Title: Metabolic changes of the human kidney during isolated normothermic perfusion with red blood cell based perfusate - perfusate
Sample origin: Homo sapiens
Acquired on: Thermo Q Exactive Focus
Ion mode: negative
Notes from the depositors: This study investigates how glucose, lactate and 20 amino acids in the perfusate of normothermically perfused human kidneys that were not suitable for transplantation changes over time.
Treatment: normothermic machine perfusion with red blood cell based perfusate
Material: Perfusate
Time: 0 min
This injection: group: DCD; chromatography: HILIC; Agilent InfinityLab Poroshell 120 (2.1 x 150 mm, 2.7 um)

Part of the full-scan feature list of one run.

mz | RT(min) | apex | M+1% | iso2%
462.043 | 13.56 | 8.8e5 | - | -
173.009 | 14.41 | 8.3e5 | - | -
184.136 | 16.03 | 1.3e6 | 6 | -
145.098 | 16.32 | 9.1e5 | - | -
392.877 | 16.68 | 3.8e5 | - | -
120.038 | 17.36 | 9.7e5 | - | -
119.035 | 17.67 | 1.9e7 | - | -
121.031 | 17.67 | 6.6e5 | - | -
274.882 | 18.41 | 3.0e6 | - | -
227.005 | 18.41 | 1.2e6 | - | -
275.882 | 18.50 | 3.1e5 | - | -
112.986 | 18.69 | 6.0e5 | - | -
155.002 | 18.86 | 8.5e6 | 2 | -
234.923 | 18.86 | 2.6e6 | - | -
252.934 | 18.86 | 2.3e6 | - | -
166.984 | 18.91 | 2.2e6 | - | -
330.911 | 18.91 | 8.4e5 | - | -
312.901 | 18.91 | 4.7e5 | - | -
156.001 | 18.91 | 4.3e5 | - | -
343.995 | 18.92 | 3.1e5 | - | -
347.102 | 19.06 | 1.4e6 | 9 | -
195.906 | 19.17 | 1.3e6 | - | -
192.911 | 19.17 | 4.5e5 | - | -
194.906 | 19.19 | 8.3e6 | - | -
315.041 | 19.22 | 8.5e5 | 11 | -
291.083 | 19.27 | 7.6e5 | 11 | -
288.073 | 19.38 | 2.4e6 | 10 | 2
272.883 | 19.38 | 7.0e5 | - | -
196.903 | 19.38 | 3.5e5 | - | -
289.104 | 19.48 | 3.1e5 | - | -
166.054 | 19.63 | 3.3e6 | - | -
286.079 | 19.91 | 7.7e6 | - | -
247.990 | 20.04 | 4.4e5 | - | -
172.958 | 20.34 | 1.1e6 | - | -
235.954 | 20.34 | 1.1e6 | - | -
287.082 | 20.37 | 6.5e5 | - | -
94.981 | 20.56 | 4.6e6 | - | -
115.007 | 21.43 | 8.3e5 | - | -
115.007 | 21.53 | 8.3e5 | - | -
115.007 | 21.86 | 9.4e5 | - | -
115.007 | 22.16 | 1.1e6 | - | -
109.041 | 22.36 | 3.7e5 | - | -
138.013 | 22.65 | 4.2e5 | - | -
116.929 | 22.72 | 2.3e6 | - | -
82.030 | 22.78 | 2.5e6 | - | -
255.233 | 22.78 | 2.7e6 | 17 | -
186.104 | 22.78 | 1.8e6 | - | -
158.072 | 22.78 | 6.5e5 | - | -
200.119 | 22.78 | 5.1e5 | - | -
163.088 | 22.78 | 4.2e5 | - | -
134.895 | 22.82 | 1.0e6 | - | -
149.072 | 22.82 | 3.9e5 | - | -
135.971 | 22.85 | 4.4e5 | - | -
212.075 | 22.86 | 5.2e6 | - | -
115.007 | 22.87 | 1.1e6 | 5 | 36
213.078 | 22.91 | 5.4e5 | - | -
147.093 | 22.97 | 9.0e5 | - | -
283.264 | 22.98 | 1.3e6 | - | -
149.108 | 22.98 | 3.2e5 | - | -
133.077 | 22.99 | 3.9e5 | - | -
73.029 | 23.01 | 8.4e5 | - | -
182.093 | 23.01 | 7.9e5 | - | -
116.928 | 23.54 | 3.7e6 | - | -
216.854 | 23.54 | 7.9e5 | - | -
117.929 | 23.54 | 4.4e5 | 7 | -
134.895 | 23.68 | 9.7e5 | - | -
121.029 | 23.68 | 4.0e5 | 7 | -
185.061 | 23.68 | 3.2e5 | 12 | -
213.056 | 23.68 | 3.1e5 | 13 | 14
349.074 | 23.69 | 7.2e5 | 9 | -
161.914 | 23.72 | 1.3e6 | - | -
146.966 | 23.72 | 8.2e5 | - | -
248.973 | 23.73 | 1.4e6 | 2 | -
248.973 | 24.02 | 3.0e5 | - | -
